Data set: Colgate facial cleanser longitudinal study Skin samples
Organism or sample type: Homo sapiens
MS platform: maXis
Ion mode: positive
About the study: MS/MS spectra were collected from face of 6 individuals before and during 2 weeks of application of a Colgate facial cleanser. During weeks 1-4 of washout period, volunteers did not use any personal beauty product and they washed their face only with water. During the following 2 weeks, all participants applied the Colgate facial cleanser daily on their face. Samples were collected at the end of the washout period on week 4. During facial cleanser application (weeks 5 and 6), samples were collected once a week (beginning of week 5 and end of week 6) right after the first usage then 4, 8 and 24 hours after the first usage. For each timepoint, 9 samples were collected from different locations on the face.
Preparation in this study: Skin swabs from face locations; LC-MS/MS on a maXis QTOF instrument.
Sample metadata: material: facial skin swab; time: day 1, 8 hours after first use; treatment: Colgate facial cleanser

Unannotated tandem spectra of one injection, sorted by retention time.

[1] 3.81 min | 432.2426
95.083,21
123.041,32
135.080,24
145.088,31
181.049,28
185.080,28
197.092,23
207.116,30
209.077,24
225.091,32
240.106,42
241.115,22
247.118,24
299.059,22
380.240,22
385.114,23
396.218,29
406.252,26
413.116,21
413.255,28
415.212,24
432.241,100

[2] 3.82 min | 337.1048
91.053,13
125.096,17
133.098,12
135.113,10
141.087,10
165.117,10
173.145,17
179.106,13
189.125,10
195.142,14
201.062,18
237.104,15
277.147,10
289.210,10
301.174,17
317.217,17
318.132,10
318.162,11
321.185,32
335.187,85
335.243,23
337.110,100

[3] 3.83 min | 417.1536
99.075,22
161.057,18
163.072,59
163.107,34
164.095,24
167.062,26
167.086,24
173.061,27
173.145,18
177.096,20
181.053,100
191.070,85
192.076,23
203.114,18
209.096,22
217.077,17
235.121,21
263.118,23
265.166,24
363.222,24
385.155,20
399.217,21

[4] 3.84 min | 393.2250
119.094,10
127.124,10
133.101,11
151.045,10
151.158,12
161.110,10
163.088,15
173.131,9
191.141,11
197.071,10
245.115,9
277.204,13
291.192,10
305.140,11
319.114,11
343.258,9
358.220,11
375.215,13
375.255,11
391.206,13
391.229,14
393.230,100

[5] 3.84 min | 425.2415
107.087,33
111.075,37
163.108,33
165.131,34
175.122,32
185.122,31
221.130,33
225.103,33
227.124,56
232.118,32
241.141,30
243.105,33
275.132,42
295.166,33
353.220,34
353.244,33
365.206,37
372.288,35
378.272,30
407.236,45
409.247,45
423.260,100

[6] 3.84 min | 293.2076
135.075,34
167.117,33
173.096,31
179.108,42
183.131,41
189.132,48
204.044,31
209.121,37
211.169,100
235.164,40
237.112,49
247.185,36
257.185,43
275.208,32
276.202,58
277.123,39
277.184,54
277.224,34
287.076,38
291.120,34
291.183,33
291.231,39

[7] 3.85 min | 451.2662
105.037,9
107.088,8
154.124,8
185.085,14
186.081,8
194.998,7
231.128,8
231.156,9
239.075,7
245.141,8
247.067,7
251.131,8
267.077,10
275.128,7
335.187,20
379.223,8
389.230,6
431.244,13
433.228,8
449.208,11
449.251,35
451.263,100

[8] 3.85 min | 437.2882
91.056,4
174.127,4
181.047,4
195.071,4
197.078,4
203.191,4
209.088,4
225.113,9
234.996,4
259.127,4
263.164,4
284.094,5
287.141,4
299.108,4
323.208,4
325.083,5
401.207,6
410.167,4
419.238,5
419.287,7
435.240,29
437.287,100

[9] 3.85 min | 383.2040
99.040,56
100.052,30
123.040,75
125.055,32
153.064,39
156.075,29
166.121,32
171.120,31
182.092,29
184.078,32
189.098,34
195.100,31
201.164,30
224.127,34
231.097,30
267.157,33
319.189,59
323.099,39
329.185,38
355.142,31
381.189,100
381.239,32

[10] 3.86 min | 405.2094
106.037,30
123.081,27
167.090,27
176.114,26
177.050,28
197.146,36
198.102,26
215.066,29
217.106,29
227.131,28
228.132,30
243.125,24
245.138,91
249.072,32
258.086,33
331.099,26
369.225,23
371.212,23
386.230,31
387.202,100
388.193,24
403.187,35

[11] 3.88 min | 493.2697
111.075,34
113.032,26
189.116,32
195.093,40
195.145,38
209.099,29
217.110,30
219.121,45
227.136,53
231.122,31
232.122,27
245.151,48
253.128,38
267.165,30
283.143,38
305.168,28
315.136,40
432.221,28
459.265,32
475.255,65
491.254,84
493.264,100

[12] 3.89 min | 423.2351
99.042,23
123.039,24
139.077,23
143.120,34
182.079,21
195.104,20
211.056,21
212.116,23
217.124,34
227.138,23
261.053,25
269.117,34
309.157,22
311.214,24
323.205,25
371.242,22
387.219,46
403.214,26
405.303,29
421.187,45
421.223,100
421.250,75

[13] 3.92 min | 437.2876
95.094,5
107.090,5
173.092,5
181.030,7
192.065,4
221.076,5
225.074,10
237.108,6
251.154,9
263.157,4
265.154,5
286.114,6
303.097,4
311.234,4
335.189,4
363.216,6
383.230,6
419.240,6
419.267,7
420.276,5
435.264,28
437.282,100

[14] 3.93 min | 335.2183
117.065,43
133.004,91
134.066,56
145.110,41
147.102,63
167.058,68
167.078,41
171.110,68
179.047,56
183.101,39
184.085,56
203.172,59
259.079,46
277.185,100
290.158,57
299.176,68
303.213,56
318.194,46
333.094,55
333.146,76
333.199,64
333.218,66

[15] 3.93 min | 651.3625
107.052,46
121.098,45
133.042,45
141.094,89
161.102,75
167.066,90
221.127,48
245.131,48
247.084,60
253.180,59
265.143,72
335.214,44
337.104,47
337.201,56
349.210,56
351.218,56
385.128,45
395.230,47
417.159,53
479.267,55
632.378,68
649.369,100

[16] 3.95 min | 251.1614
117.057,9
132.095,6
135.106,3
169.124,6
170.122,4
179.079,4
192.143,6
233.187,5
241.182,5
249.068,5
251.161,100

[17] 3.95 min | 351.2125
97.062,12
105.076,11
123.076,12
127.050,10
149.057,12
153.048,12
167.098,12
179.042,15
189.132,12
195.181,12
197.125,14
209.123,10
211.103,13
217.157,14
251.132,20
279.083,10
279.198,13
303.191,11
327.140,12
334.237,11
349.185,53
351.208,100

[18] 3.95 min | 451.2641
134.109,8
137.063,8
145.110,8
157.077,8
161.114,7
169.093,12
191.105,8
223.147,7
265.140,10
285.133,7
299.203,8
309.159,9
327.181,8
335.207,8
379.217,8
393.227,16
397.224,8
413.181,10
415.236,9
447.081,8
449.248,31
451.261,100

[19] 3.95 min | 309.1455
107.086,89
109.067,45
135.080,45
143.104,44
149.133,57
169.062,47
173.069,45
175.084,50
189.115,44
217.164,58
221.160,52
227.147,49
227.188,66
235.077,52
244.108,45
250.180,54
255.191,46
275.187,46
291.194,85
292.187,100
293.227,79
307.197,77

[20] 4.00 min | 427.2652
93.070,13
99.046,11
99.081,11
109.077,11
123.082,13
165.049,12
166.062,11
181.051,10
181.085,12
183.139,11
195.099,13
209.122,9
237.112,12
237.152,15
239.135,12
337.206,9
359.129,9
410.246,10
411.224,14
425.242,24
425.273,16
427.268,100

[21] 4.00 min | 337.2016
179.065,30
183.145,43
203.148,38
223.071,26
231.035,36
237.071,27
250.078,35
257.262,35
259.133,27
276.140,35
277.082,42
277.132,33
277.226,33
280.180,34
281.148,36
291.120,27
291.197,25
300.171,31
309.092,29
317.279,35
319.293,29
335.185,100

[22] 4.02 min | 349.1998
95.051,6
97.065,7
123.047,6
161.133,11
167.107,9
167.129,7
171.081,8
183.120,6
185.118,6
192.075,7
212.133,5
233.119,6
265.180,6
273.200,14
279.151,6
287.133,6
291.161,8
294.209,6
331.182,8
332.192,5
347.179,9
349.197,100

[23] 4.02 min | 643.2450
123.043,14
167.071,42
181.048,100
189.099,16
191.066,38
207.075,15
207.111,16
221.080,15
225.071,32
226.052,11
233.076,17
241.091,15
246.259,11
263.087,11
265.141,11
333.211,11
353.221,11
355.102,13
417.151,63
418.160,14
640.376,14
640.420,12

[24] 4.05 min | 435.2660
97.059,5
121.110,4
127.105,4
181.088,4
191.117,5
193.075,5
227.115,7
228.081,4
229.124,6
233.136,4
239.128,5
286.101,4
291.225,4
307.195,4
348.281,5
397.169,8
401.228,5
417.244,4
419.290,5
433.231,5
433.271,8
435.262,100

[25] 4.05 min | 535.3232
133.087,59
136.054,15
177.114,28
201.147,16
207.145,21
209.123,23
239.151,17
246.164,16
251.124,19
256.130,15
257.132,15
261.111,24
261.137,18
339.096,25
379.298,19
381.253,17
419.234,15
479.264,17
483.282,15
501.329,16
533.285,61
535.320,100

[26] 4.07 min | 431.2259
121.099,16
153.091,24
159.115,23
186.115,17
187.090,19
206.127,27
219.115,17
227.127,100
235.176,19
243.128,45
245.133,46
245.164,20
246.149,18
251.082,17
259.117,17
307.212,20
359.247,20
376.199,17
395.296,25
413.213,98
414.213,34
431.229,32

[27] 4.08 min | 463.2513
173.109,34
196.070,33
227.124,33
245.134,100
247.134,35
265.077,33
275.161,51
276.160,43
309.178,34
319.157,36
331.165,35
347.171,37
425.152,34
427.238,45
427.281,55
445.259,64
446.241,34
446.266,48
447.226,35
447.258,33
454.232,41
461.221,44

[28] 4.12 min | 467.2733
123.081,11
150.059,10
163.078,20
167.059,15
171.114,11
177.106,18
194.118,11
228.156,12
265.110,11
326.231,10
367.221,11
432.233,13
447.257,12
449.213,19
449.240,29
449.267,24
449.294,14
450.254,17
465.205,17
465.248,18
465.296,19
467.272,100

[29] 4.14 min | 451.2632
91.049,8
144.076,6
179.108,15
181.083,6
214.119,6
230.162,8
238.116,6
250.147,7
251.125,28
261.113,8
265.087,6
273.149,6
275.129,6
277.191,8
286.185,7
309.165,29
333.165,8
387.213,7
433.244,6
448.298,7
449.258,38
451.270,100

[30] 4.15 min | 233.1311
155.079,10
157.085,9
174.146,14
178.094,11
191.085,21
197.136,2
233.130,100

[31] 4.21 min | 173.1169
86.097,22
109.103,87
137.103,16
145.044,5
155.108,73
173.116,100

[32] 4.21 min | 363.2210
91.048,8
95.085,9
105.039,10
111.080,8
124.082,9
131.076,8
145.041,8
147.110,10
167.069,31
168.084,9
189.164,18
207.171,8
250.078,8
265.100,9
271.167,62
272.174,16
313.096,8
345.208,100
345.343,12
346.203,10
361.206,8
363.219,34

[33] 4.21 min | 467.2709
97.101,24
99.041,52
109.103,24
119.077,26
123.047,27
127.070,25
140.066,29
149.086,30
155.124,23
166.065,27
172.050,24
199.147,30
208.122,24
217.158,32
249.190,25
250.113,24
278.109,26
408.193,33
449.253,90
465.163,32
465.208,58
465.245,100

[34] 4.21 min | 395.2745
121.063,39
123.073,43
165.093,59
179.069,40
189.121,40
199.145,44
239.120,45
241.189,47
243.190,40
245.136,38
246.123,44
250.158,37
255.178,43
267.161,49
279.120,42
291.199,50
299.228,35
376.208,39
377.277,100
378.280,41
393.187,52
395.272,96

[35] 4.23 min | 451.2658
143.100,9
171.115,7
178.093,6
209.119,6
225.131,6
245.125,6
256.194,7
261.099,8
284.127,6
309.168,8
317.207,6
328.107,7
328.181,8
333.170,8
349.204,8
357.237,8
361.208,7
391.236,7
431.251,7
434.263,6
449.253,56
451.265,100

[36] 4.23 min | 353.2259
95.084,22
111.078,14
121.098,18
125.096,34
149.097,18
169.049,24
191.109,23
205.193,17
209.110,19
216.189,21
255.133,18
281.168,14
288.140,20
291.159,15
294.239,16
303.223,17
315.122,16
319.177,23
334.246,19
351.163,28
351.207,100
353.227,64

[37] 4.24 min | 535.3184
109.068,12
109.088,11
127.075,10
135.107,11
175.070,12
177.051,9
181.093,11
211.105,10
227.117,12
249.114,11
249.166,10
251.119,11
275.192,12
321.110,10
345.145,10
419.206,19
419.246,13
474.345,10
477.283,11
497.274,15
533.282,37
535.325,100

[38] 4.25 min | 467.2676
93.070,8
97.056,10
109.066,8
121.041,24
159.052,11
161.099,11
167.097,9
168.106,11
183.079,8
191.147,8
237.133,9
238.121,9
246.008,9
285.174,10
290.191,11
328.139,10
335.162,8
377.145,10
447.208,10
449.244,14
465.261,31
467.263,100

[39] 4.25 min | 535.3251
109.099,20
119.081,21
161.058,26
211.180,21
228.082,23
243.120,21
249.102,20
267.151,28
281.142,20
305.183,26
326.116,23
337.180,33
338.074,28
419.240,22
425.286,21
499.289,30
503.147,23
515.265,27
519.332,20
532.288,29
533.239,39
533.290,100

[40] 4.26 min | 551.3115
109.067,24
127.118,19
140.068,19
176.086,18
184.062,21
209.055,19
241.105,29
265.138,25
267.136,21
272.192,24
306.093,19
335.187,19
375.216,19
433.241,24
434.234,22
435.243,29
468.200,20
532.309,32
533.295,37
534.291,19
549.289,100
549.372,24

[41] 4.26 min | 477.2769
119.055,15
135.067,16
143.111,16
161.060,18
167.076,25
167.149,17
168.117,18
191.066,24
199.180,17
227.136,15
261.178,18
263.137,19
266.132,17
279.122,17
285.108,18
297.229,16
333.154,17
417.254,20
460.301,27
475.261,100
475.319,18
477.280,60

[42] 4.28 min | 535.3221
93.067,8
135.079,7
143.099,9
166.060,8
169.108,8
177.049,8
201.104,8
219.107,8
232.102,8
239.081,8
265.137,11
275.161,8
293.144,9
295.155,12
419.241,16
499.336,7
518.323,9
519.252,11
519.309,7
533.252,14
533.297,41
535.318,100

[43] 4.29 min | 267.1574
91.054,13
95.084,64
103.054,52
185.097,48
185.129,65
190.109,81
209.106,51
209.132,68
217.097,70
219.224,79
239.135,100
241.066,62
248.164,30
249.154,43
251.178,38
260.156,54
263.087,39
265.146,64

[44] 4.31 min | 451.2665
133.109,12
156.069,14
165.103,12
188.132,12
233.080,23
235.102,17
239.132,19
245.141,33
246.150,12
251.127,12
291.171,13
301.221,13
333.175,12
404.306,12
415.246,20
416.242,22
431.255,13
433.245,26
434.272,12
449.242,34
449.264,38
451.271,100

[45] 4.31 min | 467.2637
99.040,31
127.073,28
161.091,22
184.083,20
239.121,20
243.141,21
249.112,21
250.148,22
251.129,47
253.180,19
275.183,21
283.107,21
321.175,19
415.298,22
431.262,22
447.244,22
449.271,20
451.270,19
453.278,20
465.251,85
465.282,74
467.270,100

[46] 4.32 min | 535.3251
107.056,5
133.091,4
140.069,5
181.055,6
191.078,4
207.149,6
215.142,5
226.187,5
261.109,12
309.173,6
317.166,7
324.027,5
337.110,8
351.164,5
356.344,6
363.134,4
421.263,9
491.263,5
496.265,5
517.282,5
533.311,21
535.320,100

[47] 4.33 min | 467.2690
97.073,17
99.043,20
115.073,18
123.051,17
125.094,28
151.121,18
165.104,23
166.082,14
192.050,14
209.094,14
245.186,15
265.172,14
295.166,16
298.098,18
307.153,27
307.180,18
419.181,16
448.258,15
449.272,20
464.236,21
465.252,50
467.268,100

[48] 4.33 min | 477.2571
109.101,25
136.072,23
137.054,32
150.099,18
165.091,19
193.067,19
193.126,20
195.143,19
209.079,22
233.169,20
245.139,22
267.062,18
267.159,34
269.148,19
333.136,21
341.229,20
373.211,22
441.309,40
459.255,56
459.320,21
475.286,80
477.256,100

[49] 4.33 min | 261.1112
99.074,11
165.126,7
183.116,7
198.815,10
221.115,13
259.173,18
261.113,100

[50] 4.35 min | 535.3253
164.077,7
175.098,8
189.085,5
191.111,6
252.150,8
265.113,7
269.140,6
320.340,6
333.167,8
335.181,7
359.175,6
374.368,12
417.133,8
419.229,9
459.317,5
473.232,6
475.237,7
499.319,6
517.313,13
532.259,7
533.309,33
535.321,100

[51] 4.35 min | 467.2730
93.068,12
99.046,11
121.040,16
139.050,22
163.120,9
165.049,10
179.065,15
180.084,9
184.068,10
184.131,10
191.101,9
204.149,10
211.128,12
251.126,12
255.132,11
263.148,9
285.180,11
294.139,11
447.232,10
449.255,13
465.247,46
467.268,100

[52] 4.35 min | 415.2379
125.096,25
150.103,25
153.088,25
160.998,27
162.076,24
165.088,25
165.134,25
176.111,35
189.112,33
190.107,31
191.066,30
207.146,28
214.141,27
215.116,33
233.151,30
251.029,27
253.075,28
273.174,34
295.204,25
413.211,31
413.259,55
415.243,100

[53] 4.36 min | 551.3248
102.074,23
108.088,20
177.108,22
187.085,18
195.105,19
251.121,18
259.170,46
275.216,21
276.137,22
291.164,24
297.238,20
307.110,19
320.189,25
336.189,23
349.176,19
434.231,30
435.241,28
453.294,27
549.241,28
549.312,80
549.394,20
551.326,100

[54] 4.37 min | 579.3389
133.083,33
149.093,11
171.110,13
175.096,13
177.123,16
191.057,11
205.093,18
212.138,11
285.181,11
293.169,12
293.228,12
299.168,19
337.232,10
339.177,10
351.219,11
393.242,10
461.249,13
479.680,12
541.361,14
577.305,25
577.345,44
579.341,100

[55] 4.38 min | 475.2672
86.096,12
97.063,15
107.084,11
137.094,16
150.050,12
179.077,12
181.129,14
183.110,11
189.021,11
221.078,10
223.107,12
241.154,11
257.168,14
283.112,11
295.122,11
297.207,12
377.208,12
457.242,11
457.294,18
459.264,11
473.270,30
475.264,100

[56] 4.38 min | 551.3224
99.045,22
145.089,16
177.044,18
184.075,30
186.088,17
193.116,17
235.084,27
239.162,25
248.123,21
266.177,16
288.190,17
309.163,20
325.122,21
335.169,19
393.221,21
435.238,22
456.344,15
531.224,31
531.291,16
549.292,100
549.393,22
551.324,94

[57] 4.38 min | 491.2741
97.109,37
119.086,43
125.058,34
175.144,31
177.059,46
177.173,35
181.074,34
191.110,44
209.094,38
227.126,69
243.149,40
245.130,100
246.160,31
278.055,38
283.167,33
285.180,37
289.143,34
453.246,94
471.254,71
475.284,45
488.297,39
489.259,99

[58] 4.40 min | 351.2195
93.072,16
113.096,24
119.088,15
143.103,20
185.083,26
217.092,21
227.083,15
227.151,14
229.113,14
241.040,25
260.221,16
273.198,13
293.185,22
295.147,20
297.208,19
305.228,15
306.222,17
307.063,25
315.134,14
325.083,16
333.195,21
349.193,100

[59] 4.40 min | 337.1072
97.104,47
125.097,52
135.119,43
159.084,62
166.117,48
173.112,38
189.097,43
189.134,46
191.098,38
191.124,40
218.074,41
220.123,50
236.179,51
265.076,47
267.069,39
273.156,46
275.191,52
291.181,45
319.199,40
320.211,38
335.195,75
335.214,100

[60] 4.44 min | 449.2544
97.064,8
99.046,16
109.071,10
118.082,8
152.086,9
165.016,11
173.103,9
177.052,10
182.056,8
197.079,8
208.108,9
208.137,8
210.149,8
221.108,8
225.147,9
249.161,9
277.137,9
351.213,20
412.268,8
431.244,12
447.243,35
449.252,100
